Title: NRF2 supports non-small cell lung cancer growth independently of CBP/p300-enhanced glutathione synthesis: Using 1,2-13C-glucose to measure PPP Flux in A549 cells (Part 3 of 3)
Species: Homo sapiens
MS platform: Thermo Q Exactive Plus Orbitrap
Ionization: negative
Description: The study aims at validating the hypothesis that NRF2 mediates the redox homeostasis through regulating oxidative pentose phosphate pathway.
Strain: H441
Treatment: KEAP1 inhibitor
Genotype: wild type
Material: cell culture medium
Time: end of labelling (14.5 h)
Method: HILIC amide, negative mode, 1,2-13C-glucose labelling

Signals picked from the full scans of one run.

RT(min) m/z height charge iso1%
0.13 131.035 1.3e6 - -
0.13 157.051 3.2e5 - -
0.13 144.043 3.1e5 - -
0.13 143.035 2.9e5 - -
0.13 122.035 2.7e5 - -
0.13 93.008 2.5e5 - -
0.13 124.050 2.2e5 - -
0.13 134.035 1.7e5 - -
0.13 169.050 1.1e5 - -
0.13 154.026 1.1e5 - -
0.14 105.988 1.1e6 - -
0.14 115.920 8.6e5 - -
0.14 85.998 5.8e5 - -
0.14 135.894 4.6e5 - -
0.14 132.899 2.0e5 - -
0.14 137.891 1.3e5 - -
0.14 130.991 1.2e6 - -
0.14 114.935 1.2e6 - -
0.14 123.901 7.3e5 - -
0.14 159.938 4.6e5 - -
0.14 100.932 3.9e5 - -
0.14 146.907 3.3e5 - -
0.14 132.867 3.2e5 - -
0.14 125.899 3.2e5 - -
0.14 213.055 1.9e5 - -
0.14 75.007 1.6e5 - -
0.14 178.843 1.6e5 - -
0.14 112.998 1.6e5 - -
0.14 147.945 1.6e5 - -
0.14 148.906 1.4e5 - -
0.14 305.082 1.2e5 - -
0.14 139.014 1.2e5 - -
0.14 249.844 1.2e5 - -
0.14 127.896 1.1e5 - -
0.14 144.922 1.0e5 - -
0.14 154.014 9.6e4 - -
0.14 247.844 9.5e4 - -
0.14 89.940 7.3e4 - -
0.15 337.906 1.3e6 - -
0.15 117.927 9.7e5 - -
0.15 179.037 7.3e5 - -
0.15 381.882 7.1e5 - -
0.15 383.881 6.8e5 - -
0.15 98.023 6.7e5 - -
0.15 167.877 5.8e5 - -
0.15 339.904 5.8e5 - -
0.15 94.979 5.4e5 - -
0.15 236.953 5.0e5 - -
0.15 169.877 5.0e5 - -
0.15 257.939 4.4e5 - -
0.15 139.998 3.8e5 - -
0.15 134.046 3.7e5 - -
0.15 192.883 2.4e5 - -
0.15 190.883 2.3e5 - -
0.15 176.843 2.2e5 - -
0.15 166.014 2.2e5 - -
0.15 171.873 1.7e5 - -
0.15 95.024 1.6e5 - -
0.15 560.876 1.6e5 - -
0.15 112.039 1.6e5 - -
0.15 259.936 1.4e5 - -
0.15 112.014 1.4e5 - -
0.15 72.992 1.4e5 - -
0.15 346.872 1.4e5 - -
0.15 110.024 1.4e5 - -
0.15 180.839 1.4e5 - -
0.15 348.870 1.4e5 - -
0.15 87.007 1.3e5 - -
0.15 111.008 1.3e5 - -
0.15 111.019 1.3e5 - -
0.15 188.971 1.2e5 - -
0.15 153.030 1.2e5 - -
0.15 122.024 1.2e5 - -
0.15 196.903 1.1e5 - -
0.15 138.019 1.1e5 - -
0.15 249.095 1.1e5 - -
0.15 74.023 1.0e5 - -
0.15 66.009 9.9e4 - -
0.15 94.029 9.1e4 - -
0.15 167.009 8.8e4 - -
0.15 159.914 8.8e4 - -
0.15 233.020 8.7e4 - -
0.15 151.039 8.5e4 - -
0.15 199.849 7.2e4 - -
0.15 181.025 7.2e4 - -
0.15 119.016 1.2e6 - -
0.15 127.000 1.0e6 - -
0.15 248.848 4.3e5 - -
0.15 272.883 3.9e5 - -
0.15 392.846 2.1e5 - -
0.15 278.000 2.1e5 - -
0.15 114.018 1.4e5 - -
0.15 370.916 1.3e5 - -
0.15 126.055 1.2e5 - -
0.15 169.874 1.2e5 - -
0.15 284.958 9.8e4 - -
0.15 123.019 9.1e4 - -
0.15 100.039 8.2e4 - -
0.15 149.944 7.1e4 - -
0.15 268.094 7.1e4 - -
0.16 195.905 3.3e5 - -
0.16 115.002 2.3e5 - -
0.16 281.983 1.1e5 - -
0.16 180.029 9.1e4 - -
0.16 128.009 9.0e4 - -
0.16 337.236 8.7e4 - -
0.16 185.081 7.4e4 - -
0.16 315.928 7.1e4 - -
0.16 117.927 8.9e5 - -
0.16 165.030 1.4e5 - -
0.16 257.239 9.5e4 - -
0.16 157.993 8.1e4 - -
0.16 135.970 1.0e6 - -
0.16 85.028 2.1e5 - -
0.16 223.019 1.5e5 - -
0.16 148.969 1.0e5 - -
0.16 125.060 9.7e4 - -
0.16 144.110 9.0e4 - -
0.16 562.874 8.1e4 - -
0.17 130.991 1.1e6 - -
0.17 143.020 9.2e4 - -
0.17 112.003 9.0e4 - -
0.17 129.018 8.4e4 - -
0.17 126.019 7.5e4 - -
0.17 269.213 7.3e4 - -
0.17 313.931 4.1e5 - -
0.17 314.930 1.3e5 - -
0.17 331.032 8.5e4 - -
0.17 255.226 7.3e4 - -
0.18 134.894 8.6e5 - -
0.18 135.019 2.5e5 - -
0.18 86.023 2.4e5 - -
0.18 71.013 1.9e5 - -
0.18 74.032 7.4e4 - -
0.18 123.055 2.9e5 - -
0.18 196.994 2.7e5 - -
0.18 113.060 1.2e5 - -
0.18 165.066 9.2e4 - -
0.19 119.016 1.1e6 - -
0.19 99.019 1.6e5 - -
0.19 62.003 1.4e5 - -
0.19 187.046 1.0e5 - -
0.19 323.961 7.8e4 - -
0.19 136.990 1.8e5 - -
0.19 302.055 1.6e5 - -
0.19 109.039 1.6e5 - -
0.19 137.035 1.0e5 - -
0.19 237.951 9.3e4 - -
0.19 116.971 9.0e4 - -
0.19 102.063 8.0e4 - -
0.20 249.100 5.2e5 - -
0.20 305.023 9.9e4 - -
0.20 180.041 8.0e4 - -
0.20 73.028 1.1e6 - -
0.20 72.008 3.0e5 - -
0.20 87.019 1.1e5 - -
0.20 116.079 7.9e4 - -
0.20 107.035 7.3e4 - -
0.20 142.974 1.2e5 - -
0.20 140.034 7.1e4 - -
0.21 100.003 1.2e5 - -
0.21 125.899 7.1e4 - -
0.21 130.991 1.0e6 - -
0.21 129.990 1.2e5 - -
0.21 249.009 8.0e4 - -
0.22 135.970 1.1e6 - -
0.22 235.953 9.7e5 - -
0.22 87.044 8.7e5 - -
0.22 68.013 1.7e5 - -
0.22 128.034 1.4e5 - -
0.22 112.039 1.2e5 - -
0.22 154.050 7.6e4 - -
0.22 165.018 1.2e6 - -
0.22 127.000 9.4e5 - -
0.22 85.003 5.0e5 - -
0.22 85.028 2.3e5 - -
0.22 298.060 1.1e5 - -
0.22 113.034 9.6e4 - -
0.22 121.013 8.5e4 - -
0.23 101.060 1.0e6 - -
0.23 129.091 6.9e5 - -
0.23 471.943 1.2e5 - -
0.23 116.929 1.1e5 - -
0.23 119.016 1.2e6 - -
0.23 328.071 1.2e5 - -
0.23 118.029 1.4e5 - -
0.23 105.045 1.2e5 - -
0.23 398.124 1.0e5 - -
0.25 99.044 9.4e4 - -
0.26 248.998 1.1e5 - -
0.27 135.970 1.1e6 - -
0.27 248.846 5.4e5 - -
0.27 248.948 1.0e5 - -
0.27 171.065 9.6e4 - -
0.27 127.075 1.4e5 - -
0.27 127.000 7.0e5 - -
0.27 134.894 5.9e5 - -
0.29 96.008 2.1e5 - -
0.29 314.995 8.3e4 - -
0.30 119.016 1.1e6 - -
0.30 130.991 9.8e5 - -
0.30 232.979 1.6e5 - -
0.30 155.107 1.3e5 - -
0.30 70.012 7.7e4 - -
0.30 425.124 1.9e5 - -
0.30 169.122 1.7e5 - -
0.30 173.957 1.2e5 - -
0.30 113.023 8.9e4 - -
0.31 82.029 1.4e5 - -
0.31 220.995 7.6e4 - -
0.31 179.037 8.1e5 - -
0.31 130.094 8.1e4 - -
0.32 157.122 4.8e5 - -
0.32 126.904 1.9e5 - -
0.32 60.031 1.5e5 - -
0.32 135.970 1.1e6 - -
0.33 249.100 5.4e5 - -
0.33 249.002 8.5e4 - -
0.33 127.000 8.8e5 - -
0.33 60.019 2.3e5 - -
0.34 143.107 5.7e5 - -
0.34 142.050 7.1e4 - -
0.34 119.016 1.1e6 - -
0.34 115.039 4.1e5 - -
0.34 116.971 1.1e5 - -
0.34 273.883 1.0e5 - -
0.34 141.091 1.2e5 - -
0.35 63.991 1.4e5 - -
0.36 129.091 6.9e5 - -
0.37 369.097 9.1e4 - -
0.37 249.005 7.1e4 - -
0.37 147.011 1.3e5 - -
0.37 112.984 6.2e5 - -
0.37 354.086 1.3e5 - -
0.37 293.176 1.0e5 - -
0.37 248.998 9.0e4 - -
0.37 162.939 8.7e4 - -
0.37 183.102 7.2e4 - -
0.38 166.022 1.4e5 - -
0.38 115.002 2.0e5 - -
0.38 178.842 7.5e4 - -
0.38 158.126 7.2e4 - -
0.39 96.008 1.6e5 - -
0.39 180.839 7.2e4 - -
0.40 248.846 5.3e5 - -
0.40 146.907 1.2e5 - -
0.40 135.970 1.0e6 - -
0.40 116.971 1.3e5 - -
0.41 119.016 1.1e6 - -
0.41 132.922 1.2e5 - -
0.41 71.013 1.3e5 - -
0.41 209.934 8.7e4 - -
0.42 248.948 1.1e5 - -
0.43 604.851 9.2e4 - -
0.43 60.019 2.6e5 - -
0.44 135.970 1.0e6 - -
0.44 69.008 1.1e6 - -
0.44 119.016 1.1e6 - -
0.44 130.991 1.0e6 - -
0.45 60.019 2.1e5 - -
0.45 60.031 1.5e5 - -
0.45 249.099 5.4e5 - -
0.45 266.078 1.0e5 - -
0.45 606.851 9.0e4 - -
0.45 99.044 7.8e4 - -
0.45 248.952 1.6e5 - -
0.45 192.911 1.3e5 - -
0.45 348.043 9.6e4 - -
0.46 248.998 1.1e5 - -
0.47 135.944 1.4e5 - -
0.47 130.956 9.2e4 - -
0.48 71.013 1.5e5 - -
0.48 180.037 7.7e4 - -
0.50 68.013 1.8e5 - -
0.50 248.944 1.0e5 - -
0.50 62.984 7.5e4 - -
0.50 171.831 7.2e4 - -
0.50 305.010 7.6e4 - -
0.52 119.016 1.1e6 - -
0.52 127.000 9.6e5 - -
0.52 94.029 9.1e4 - -
0.52 172.957 9.3e5 - -
0.52 131.070 7.6e4 - -
0.53 179.037 8.4e5 - -
0.53 327.087 1.4e5 - -
0.53 116.971 1.2e5 - -
0.53 72.008 1.1e5 - -
0.54 60.019 2.1e5 - -
0.54 122.024 7.0e4 - -
0.54 112.014 1.0e5 - -
0.54 175.000 8.6e4 - -
0.55 173.003 1.6e5 - -
0.55 99.924 1.1e5 - -
0.55 232.925 2.3e5 - -
0.55 66.017 1.6e5 - -
0.56 116.971 1.4e5 - -
0.56 153.030 1.0e5 - -
0.56 250.981 8.7e4 - -
0.56 248.956 3.1e5 - -
0.56 286.912 1.7e5 - -
0.56 146.907 1.3e5 - -
0.56 248.939 8.2e4 - -
0.57 249.002 9.3e4 - -
0.57 126.904 1.8e5 - -
0.58 110.035 1.3e5 - -
0.58 95.024 1.3e5 - -
0.59 135.970 1.1e6 1 3
0.59 208.934 7.0e5 - -
0.59 249.013 8.0e4 - -
0.60 119.016 1.1e6 - -
0.60 248.994 1.5e5 - -
0.60 256.961 1.1e5 - -
0.60 95.980 9.4e4 - -
0.61 135.970 1.0e6 - -
0.61 127.000 8.7e5 - -
0.61 248.846 5.5e5 - -
0.61 249.096 3.5e5 - -
0.61 119.946 3.0e5 - -
0.61 460.104 1.1e5 - -
0.61 310.902 7.3e4 - -
0.62 61.019 1.8e5 - -
0.62 397.108 8.4e4 - -
0.62 174.954 8.7e4 - -
0.62 185.060 8.2e4 - -
0.63 143.990 1.2e5 - -
0.64 127.000 7.3e5 - -
0.64 118.926 2.6e5 - -
0.64 91.029 8.2e5 - -
0.64 248.990 2.9e5 - -
0.65 305.082 4.7e5 1 19
0.65 197.060 7.3e4 - -
0.66 99.924 9.5e4 - -
0.67 248.944 8.5e4 - -
0.67 249.100 5.4e5 - -
0.67 138.019 1.3e5 - -
0.68 299.006 7.2e4 - -
0.68 145.086 7.1e4 - -
0.68 179.037 7.7e5 - -
0.68 95.951 1.0e5 - -
0.68 119.016 1.1e6 - -
0.68 248.843 3.8e5 - -
0.68 136.990 1.7e5 - -
0.68 135.044 1.1e5 - -
0.69 95.979 9.1e4 - -
0.70 121.028 6.3e5 - -
0.70 248.849 4.3e5 - -
0.70 213.055 4.6e5 1 14
0.70 248.998 9.3e4 - -
0.71 288.909 7.9e4 - -
0.71 112.954 7.5e4 - -
0.71 135.970 1.1e6 - -
0.71 287.984 8.9e4 - -
0.71 172.142 7.1e4 - -
0.72 156.997 2.4e5 - -
0.72 241.181 8.9e4 - -
0.72 157.005 8.7e4 - -
0.72 140.985 3.7e5 - -
0.73 248.944 9.4e4 - -
0.73 118.926 2.4e5 - -
0.73 121.943 1.2e5 - -
0.73 301.051 7.9e4 - -
0.74 248.963 6.9e5 - -
0.74 210.931 3.0e5 - -
0.74 147.962 8.8e4 - -
0.75 156.000 2.9e5 - -
0.75 116.971 1.2e5 - -
0.75 143.990 1.2e5 - -
0.75 127.000 9.5e5 - -
0.77 211.170 8.9e4 - -
0.78 116.971 1.2e5 - -
0.78 292.946 8.2e4 - -
0.79 248.846 5.1e5 - -
0.79 126.904 1.7e5 - -
0.79 85.003 1.5e5 - -
0.79 61.971 1.4e5 - -
0.79 99.924 1.0e5 - -
0.80 127.000 9.7e5 - -
0.80 273.127 4.5e5 2 45
0.80 156.004 1.5e5 - -
0.80 248.948 7.2e4 - -
0.80 141.923 7.9e4 - -
0.80 314.995 7.3e4 - -
0.80 185.081 7.3e4 - -
0.82 105.959 5.2e5 - -
0.82 122.024 4.4e5 - -
0.82 169.877 3.0e5 - -
0.82 303.013 2.0e5 - -
0.82 197.092 1.1e5 - -
0.82 473.283 2.8e5 1 29
0.82 98.948 2.4e5 - -
0.82 100.945 1.3e5 - -
0.82 421.227 9.2e4 - -
0.83 572.432 7.1e4 - -
0.83 501.314 7.1e4 - -
0.83 321.210 2.8e5 1 19
0.83 279.164 1.4e5 - -
0.83 307.195 1.3e5 - -
0.83 61.019 1.6e5 - -
0.84 169.992 2.6e5 - -
0.84 259.955 1.8e5 - -
